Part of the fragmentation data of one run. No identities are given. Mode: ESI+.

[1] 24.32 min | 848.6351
strong (>30%): 832.5909 299.2637 408.2835 291.2138 407.2936 523.4792 833.6100 300.2638 451.2138 524.4789
medium (5-30%): 465.3520 350.2605 268.0181 256.1360 577.5151 639.2853 348.2482 321.7248 97.0563 137.1289 231.1665 347.9310 427.2414 444.2807 453.3014 285.0528 322.2735 399.2675

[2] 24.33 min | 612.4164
strong (>30%): 291.2376
medium (5-30%): 327.0982 121.0658 317.2115 292.2522 397.2338 417.3317 353.2307 133.0850 335.2643 289.2189 357.2721 283.1806 103.0548 279.1583 575.4785 441.2637 311.1250 565.3693 575.3593 113.0561 387.2706 592.3605 274.2079 333.2585 576.3895 415.2741 486.3312

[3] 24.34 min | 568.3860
strong (>30%): 291.2361 414.3073 568.3860 325.0863 311.2982
medium (5-30%): 373.0949 517.3756 565.3557 387.2720 269.1163 292.2219 309.1935 489.2193 379.2722 566.3123 298.1069 377.2047 359.2162 109.0901 335.2604 331.2137 394.1353 344.7768 467.2538 486.3199 178.1295 383.2238 435.3257

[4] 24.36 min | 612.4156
strong (>30%): 291.2294 292.2298 327.1013 335.2526
medium (5-30%): 317.2165 309.1881 121.0681 352.7649 133.0855 289.2384 417.3196 91.0454 357.2795 119.0670 610.4164 309.0881 311.3006 336.2739 353.2427 473.2696 397.2699 594.4501 122.0654 297.1719 596.4125 415.2525 575.3560 407.1871

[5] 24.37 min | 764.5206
strong (>30%): 764.5109
medium (5-30%): 747.4966 748.4773
weak (<5%): 467.2450 749.4804 289.2219 762.5616 623.3712 309.1806 109.0939 134.0829 659.4200 291.2488 363.2746 133.0904 421.2193 730.5102 469.3288 319.2230 441.2735 491.2613 343.2549 750.3959 469.1668 484.2680 468.2357 367.1389 271.1768

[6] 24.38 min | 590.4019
strong (>30%): 291.2321 289.1405 571.3842 588.4011
medium (5-30%): 572.3801 307.2223 590.3974 447.2603 290.1487 292.2220 311.1244 573.4011 121.0584 353.2157 333.2336 309.2125 335.2562 317.2326 299.1832 105.0634 397.2338 336.2719 357.2884 439.3131 279.1536 349.0833 491.3183 331.1677

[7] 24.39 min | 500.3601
strong (>30%): 359.2034 483.3318 360.2117
medium (5-30%): 289.2124 291.2406 484.3387 500.3656 333.2356 290.2163 271.1592 121.0683 361.2138
weak (<5%): 292.2443 498.3538 485.3101

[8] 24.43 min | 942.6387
strong (>30%): 291.2221 927.6017 422.2271 942.6403 926.6245 292.2413 329.0997 334.2019 400.2643 448.2003 530.3381 549.3757 120.0466 367.2401 307.2956 357.2139 634.2401 435.1818 493.3080 509.1364 290.2380 799.3322 557.9915 761.4147 339.3094 504.2971 593.5107 449.1535

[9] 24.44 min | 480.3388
strong (>30%): 291.2273 459.2794 480.3452 478.2611 121.0584 273.2134 133.0856 461.3321 91.0436
medium (5-30%): 415.2390 119.0802 292.2454 331.1609 397.2446 107.0591 317.2496 353.2279 478.4657 287.3088 436.1700 375.2681 477.2958 338.1674 429.2423 325.2362 295.1470 337.8735 327.2562

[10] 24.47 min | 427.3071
strong (>30%): 277.2144 425.2667 324.3370 311.2505 380.2754 105.0727 291.2276 315.1567 121.0540 285.2064 375.2395 370.2224 340.3610 355.2637 387.3224 393.3222 109.0711 296.1029 106.0945 107.0822 119.0724 127.0515 135.0369 305.2492 412.2565 117.0654 365.1320 366.3409

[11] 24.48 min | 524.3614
strong (>30%): 291.2359 121.0634 133.0904 91.0479
medium (5-30%): 292.2332 459.2798 105.0606 335.2551 315.1802 313.2173 310.2051 103.0459 521.3331 309.1906 395.2169 353.3128 265.1747 327.2294 376.1389 441.2589 93.0678 475.2394 317.2564 503.3176 353.2238 107.0820 291.1271 279.1464

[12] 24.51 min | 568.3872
strong (>30%): 291.2306 335.2548
medium (5-30%): 121.0629 133.0862 353.2178 309.1889 414.3021 273.2210 415.3029 317.2464 103.0425 292.2297 566.3734 283.1573 299.1831 131.0692 343.2182 441.3173 105.0722 503.3094 341.1928 271.1471 397.2361 387.2448 564.3639 318.2405 327.2183 379.2752

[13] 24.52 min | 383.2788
strong (>30%): 271.1510 324.3087 367.2223
medium (5-30%): 305.2476 295.3100 363.2507 91.0491 273.2043 311.2528 366.3633 347.2791 352.0948 104.0542 381.2422 102.0573 277.2120 281.2344 325.1990 103.0490 291.0666 303.3060 133.0777 295.2162 302.2706 346.1579 366.0647 300.2242 349.2381

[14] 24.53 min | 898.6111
strong (>30%): 292.2339 883.5652 882.5840 353.1996 291.2494 133.0771 289.2112 391.2356 264.1589 364.2169 752.4556 558.1616 164.0922 315.3746 320.2500 492.3655 829.2696 436.1732 454.2227 147.0718 311.1261 107.0783 443.0620 482.3443 525.3823 547.3741 617.5322 423.3260

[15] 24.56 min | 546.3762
strong (>30%): 291.2302 121.0608 527.3585
medium (5-30%): 133.0824 292.2330 289.2197 335.2512 403.2335 333.2360 397.2414 353.2216 317.2495 544.3899 103.0408 528.3554 273.2132 315.1776 359.1991 105.0658 91.0476 473.2756 529.3565 93.0605 132.0906 417.2051 309.1804 415.2805 385.2203

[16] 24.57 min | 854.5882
strong (>30%): 854.5807 838.5593 292.2448
medium (5-30%): 291.2320 839.5619 837.5773 121.0589 840.5629 439.1713 336.2565 485.3083 709.3300 451.2904 851.0716 107.0441 133.0947 793.5652 402.1950 448.0172 367.2887 397.2809 463.1224 274.1633 319.1374 483.3532 529.2864 566.3078 278.2110

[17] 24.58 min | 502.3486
strong (>30%): 291.2312 121.0633 359.2010
medium (5-30%): 133.0835 93.0610 353.2240 484.3613 309.1853 483.3290 335.2590 289.2238 385.2296 292.2341 485.3134 273.2137 103.0465 500.3696 315.1733 441.2769 295.1436 105.0677 297.1760 333.2497 91.0459 106.0732 293.2279 290.2481 119.0762

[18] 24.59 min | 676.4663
strong (>30%): 676.4601 659.4337
medium (5-30%): 660.4325 535.3041 289.2100
weak (<5%): 661.4334 333.2458 121.0600 536.3210 309.1853 397.2342 133.0835 107.0736 323.1829 674.4859 662.4349

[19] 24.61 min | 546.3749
strong (>30%): 291.2294 133.0861 121.0618 527.3506 292.2345
medium (5-30%): 353.2181 403.2285 335.2557 397.2434 289.2243 309.1965 105.0639 273.2234 103.0496 333.2401 265.1685 91.0514 441.2719 544.3647 279.1532 131.0784 317.2487 122.0637 297.1665 177.1222 529.3267 107.0695 473.2763

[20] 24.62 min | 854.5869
strong (>30%): 854.5767 838.5530
medium (5-30%): 291.2293 839.5763 837.5499 133.0757 336.2429 840.5237 353.2055 439.1789 433.7203
weak (<5%): 135.0737 712.3975 399.2422 328.2084 354.2148 421.3656 486.3026 765.2068 570.7822 851.4629 335.2720 773.4380 312.2416 409.2656 398.2508 423.3114 589.3260

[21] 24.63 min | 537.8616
strong (>30%): 419.2451 291.2312 307.2571 315.1718 105.0741
medium (5-30%): 523.2881 106.0797 121.0572 282.2885 292.2570 501.3442 535.4141 283.1714 133.0878 317.2279 535.3115 353.1932 457.3447 519.3998 536.3281 385.2242 420.2613 167.8382 406.2466 96.0547 518.2654 300.2892 484.7676

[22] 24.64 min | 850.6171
strong (>30%): 837.5510 291.2313
medium (5-30%): 850.6210 313.2664 838.5582 833.5983 309.1778 121.0625 397.2249 505.3380 834.6352 482.2772 465.2380 643.4372 509.4486 404.1802 521.2554 133.0766 438.3313 453.1833 395.2365 460.0227 181.9362 107.0751 716.6373 115.0624 147.0789 420.2823

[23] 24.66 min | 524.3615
strong (>30%): 291.2301
medium (5-30%): 121.0607 133.0815 335.2549 292.2355 353.2186 317.2400 309.1875 397.2501 273.2200 503.3043 103.0482 105.0658 441.2638 91.0472 107.0496 131.0747 271.1506 289.2299 119.0791
weak (<5%): 343.2100 385.2166 104.0527

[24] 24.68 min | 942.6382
strong (>30%): 292.2302 927.5971 291.2335 942.6262 926.6055 442.0676 549.3114 495.2134 353.1043 389.1946 411.3522 281.2531 466.0994 926.2938 431.0888 511.8966 602.3901 336.1678 641.2216 928.0722 485.2943 747.4960 370.0656 494.2812 623.2392 744.5506
medium (5-30%): 341.0555 928.7784

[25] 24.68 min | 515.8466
strong (>30%): 473.2596
medium (5-30%): 271.1568 291.2361 474.2739 121.0619 465.3049 130.0540 327.2476 513.3060 473.4073 133.0902 354.2964 455.2981 292.2204 95.0773 499.3477 278.2236 404.2264 470.1063 471.3337 105.0670 463.3003 367.3213 147.1057 289.2509 374.2597 408.1113 403.2216

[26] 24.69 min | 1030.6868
strong (>30%): 1030.6859
medium (5-30%): 291.2287 133.0868
weak (<5%): 292.2363 1014.6783 1013.6895 468.3383 273.2299 247.2017 121.0602 1015.6669 131.0713 317.2242 615.2955 646.7974 555.4058 494.3253 543.4046 107.1008 288.1029 407.0889 487.2623 769.4584 429.2179 459.3060 538.2984 560.2546

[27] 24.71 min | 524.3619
strong (>30%): 291.2302 121.0604
medium (5-30%): 133.0845 103.0495 335.2555 309.1871 292.2328 91.0482 353.2188 397.2469 105.0680 273.2143 503.3057 119.0827 317.2462 283.1792 327.1952 289.2354 279.1657 117.0793 333.2390 122.0629
weak (<5%): 459.2886 107.0540 311.1987 441.2641 147.0772 473.2736

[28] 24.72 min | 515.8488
strong (>30%): 473.2607
medium (5-30%): 474.2630 455.2480 291.2245 513.3371 465.2999 475.2571
weak (<5%): 119.0893 354.3105 473.4654 292.2354 121.0642

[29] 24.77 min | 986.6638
strong (>30%): 986.6592
medium (5-30%): 494.3222 291.2304 970.6287 353.3066 969.6365 292.2356
weak (<5%): 495.3208 133.0841 273.2221 147.0830 247.2013 971.6072 317.2562 335.2504 117.0825 496.3218 290.2526 289.2373 293.2290 121.0699 134.0931 982.9568 322.3167 970.9097 423.2986 274.2183 113.0495

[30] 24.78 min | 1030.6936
strong (>30%): 1030.6837
medium (5-30%): 291.2279
weak (<5%): 133.0822 292.2348 1013.6365 121.0593 289.2459 247.1999 1014.6689 273.2195 538.2975 480.4207 147.0846 131.0724 494.3192 579.4570 1015.6738 397.2426 89.0486 507.2783 317.2558 309.1821 473.3418 597.3551 529.3273 299.1801

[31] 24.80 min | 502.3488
strong (>30%): 291.2299 121.0619 133.0837
medium (5-30%): 335.2586 292.2300 103.0493 105.0658 91.0462 309.1880 385.2258 317.2461 359.2077 397.2369 289.2346 353.2175 131.0703 93.0634 459.2781 119.0771 104.0557 279.1603 441.2742 107.0696
weak (<5%): 273.2196 122.0638 415.2561 283.1656 117.0774

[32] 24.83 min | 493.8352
strong (>30%): 353.3030
medium (5-30%): 415.3186 354.3020 291.2357 322.3066 416.3350 121.0690 133.0871
weak (<5%): 292.2356 335.2463 414.3065

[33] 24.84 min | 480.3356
strong (>30%): 291.2318 121.0611 133.0835
medium (5-30%): 103.0502 351.3000 335.2578 369.3117 105.0652 459.2722 292.2337 411.3268 429.3318 353.2120 91.0464 309.1884 131.0691 119.0830 397.2455 273.2173 299.1877 117.0784 341.2937 336.2650 341.1990 104.0537 134.0856 317.2453 441.2733

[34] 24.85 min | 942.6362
strong (>30%): 291.2216 927.6130 926.6106 292.2296 942.6371
medium (5-30%): 133.0816 859.5512 121.0631 441.2805 309.1782 248.2066 494.3199 149.0913 290.2462 293.2357 482.3757 927.9302 336.2689 343.1268 928.5794 938.7037 486.2781 771.6298 489.3483 274.2184 327.2294 398.2331 937.5223

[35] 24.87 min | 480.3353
strong (>30%): 291.2298 133.0840 121.0629
medium (5-30%): 411.3267 429.3330 292.2345 351.2983 335.2556 91.0467 103.0507 105.0659 273.2187 317.2466 309.1888 369.3227 119.0750 107.0689 459.2823 93.0636 353.2180 131.0712 397.2469 265.1591 289.2387 117.0788 352.2988 412.3266 315.1799

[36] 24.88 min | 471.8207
strong (>30%): 291.2253 121.0634
medium (5-30%): 91.0527 292.2389 104.0467 427.3147 455.3364 107.0778 315.1776 435.3090 133.0858 355.1277 470.3000 426.3191 437.3136 103.0499 285.1700 454.3177 469.3258 271.1349 453.3061 399.1316 415.2535 319.2149 399.2905 131.0711 135.0739 452.5015

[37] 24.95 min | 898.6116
strong (>30%): 883.5759 882.5889 292.2311
medium (5-30%): 884.5856 121.0550 291.2394 273.2117 353.2058 898.6173 293.2448 107.0436 290.2647 317.2419 248.2160 530.3217 247.2034 276.2373 895.5850 133.1001 442.2767 343.1363 350.1698 525.5298 177.1375 386.2652 411.2162 558.3782 894.5895

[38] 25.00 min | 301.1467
strong (>30%): 105.0671 283.2733 95.0824 158.0509 169.0744 267.1102 284.2721 267.2390 282.1493 285.1112 266.2533 297.8022
medium (5-30%): 249.2539 226.1516 298.9884 280.7538 196.2501

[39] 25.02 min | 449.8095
strong (>30%): 291.2201 121.0607 397.2346 119.0895 111.0402 133.0839
medium (5-30%): 97.0436 309.1797 292.2451 385.2746 265.1671 447.2834 448.2544 381.3219 433.3287 103.0625 419.3374 109.0762 299.1984 105.0605 371.2515 441.2644 85.0896 108.0445 137.0622 321.2777 91.0450 131.0623

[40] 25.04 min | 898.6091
strong (>30%): 883.5831 882.5795 291.2271 292.2352 884.5796
medium (5-30%): 133.0849 898.6108 293.3276 311.1859 397.2706 309.2017 121.0576 335.2552 442.2631 883.9324 618.0841 844.7929 105.0729 882.7922 895.6815 896.1064 107.0351 511.3848 353.2108 343.2005 354.2222 530.3008 135.0844

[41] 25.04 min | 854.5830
strong (>30%): 854.5821 838.5589
medium (5-30%): 839.5573 291.2328 837.5632 133.0888 292.2368 840.5551 121.0611
weak (<5%): 335.2664 293.2317 712.4105 398.2525 441.2635 247.2010 89.0509 353.2216 336.2626

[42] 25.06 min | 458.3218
strong (>30%): 315.1782 291.2306 121.0640 133.0854
medium (5-30%): 103.0507 91.0469 439.3037 292.2355 316.1882 289.2146 335.2623 317.2500 353.2202 309.1920 105.0688 93.0650 440.2992 119.0702 131.0734 341.1954 415.2575 117.0661 89.0503 327.1925 371.2246 165.0912 397.2365 429.2520

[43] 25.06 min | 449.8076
strong (>30%): 291.2345 105.0633 121.0596 91.0479 103.0519 133.0774
medium (5-30%): 295.2270 117.0658 289.2559 106.0669 109.0999 292.2572 383.2586 386.2146 447.2618 364.3697 432.3055 107.1021 419.2376 434.2887 141.0633 145.1095 399.3123 147.0862 273.1605 328.9702 95.0838 263.1399

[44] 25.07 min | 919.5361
strong (>30%): 771.4745 463.2721 531.3412 449.3192 453.1670 457.3622 866.7100 772.5381 836.1169 417.3252 455.3090 456.1278 532.3662 664.3987 377.1873 916.1980 359.0558 527.1691 597.4354 381.3047 473.2358 497.3921 585.3768 710.2722 290.1634 306.2027 355.0475 602.3466

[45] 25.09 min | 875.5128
strong (>30%): 875.5070 764.4088 617.4489 455.3429 471.1596 872.2044 332.2104 441.3807 727.4739 327.2887 289.2167 805.1864 367.0660 413.3542 532.1769 714.5529 276.1137 761.4539 107.0849 393.3130 405.0258 520.4098 369.0463 442.2891 515.3422 780.1849 491.3844 873.4201

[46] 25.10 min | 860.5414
strong (>30%): 860.5424
medium (5-30%): 727.4478 774.4391 242.2578 299.2493
weak (<5%): 775.4504 856.4781 392.2171 508.3584 298.1183 420.2202 257.1703 463.2082 404.0520 316.1406 93.0667 387.1325 570.3211 583.6196 480.2576 640.3655 361.2373 843.5912 289.0740 568.2947 535.2275 348.1508 337.3106

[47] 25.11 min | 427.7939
strong (>30%): 307.2352 289.2291 308.2397 324.3159 121.0684 290.2471 391.2809 291.2299 412.2975
medium (5-30%): 300.2945 110.0538 133.0782 407.2715 381.3452 103.0514 105.0704 349.2583 425.4026 377.3141 107.0635 361.1669 383.8163 411.2997 292.2550 120.0853 135.0655 325.1693 315.1950

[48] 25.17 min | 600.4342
strong (>30%): 600.4310 583.4122 103.0353 429.2291 287.2604
medium (5-30%): 584.3989 383.2212 585.3992 430.2408 301.1370 598.3708 311.2108 415.2639 341.1668 279.1478 597.3837 440.3763 297.1534 376.3133 537.3769 415.4393 525.3751
weak (<5%): 385.2202 323.1440 586.5353 160.0961 274.1247 291.2143

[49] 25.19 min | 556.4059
strong (>30%): 539.3798 103.0356 385.2064 339.1943 287.2576
medium (5-30%): 540.3702 340.1981 279.1320 341.1898 371.2457 117.0800 367.2075 297.1650 301.1417 386.2083 437.3529 493.3566 323.1809 285.2262 438.3470 145.0976 280.1633 393.3135 327.1885 93.0582 541.3463 275.0712 417.2020

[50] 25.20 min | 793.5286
strong (>30%): 793.5317 605.5459 291.2275 335.2540 604.5287 353.2086 606.5424
medium (5-30%): 309.1858 441.2727 397.2461 292.2360 317.2444 603.5354 667.3829 273.2222 379.2756 749.4976 289.2419 777.4857 343.2272 133.0791 318.2451 706.4797 121.0619 336.2617 485.3115 555.3657 423.3194

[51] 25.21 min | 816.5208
strong (>30%): 816.5115
weak (<5%): 731.4119 730.4008 288.1394 655.5818 376.2023 463.2226 315.1772 575.5060 811.8785 392.2747 813.1788 287.1576

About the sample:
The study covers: Salinispora, Pseudomonas stutzeri, Pseudomonas plecoglossicida, Bacillus velezensis
Acquired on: micrOTOF-Q II
Preparation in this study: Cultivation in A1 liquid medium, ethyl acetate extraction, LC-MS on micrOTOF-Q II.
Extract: ethyl acetate
Medium: A1 liquid medium
Material: culture extract
Data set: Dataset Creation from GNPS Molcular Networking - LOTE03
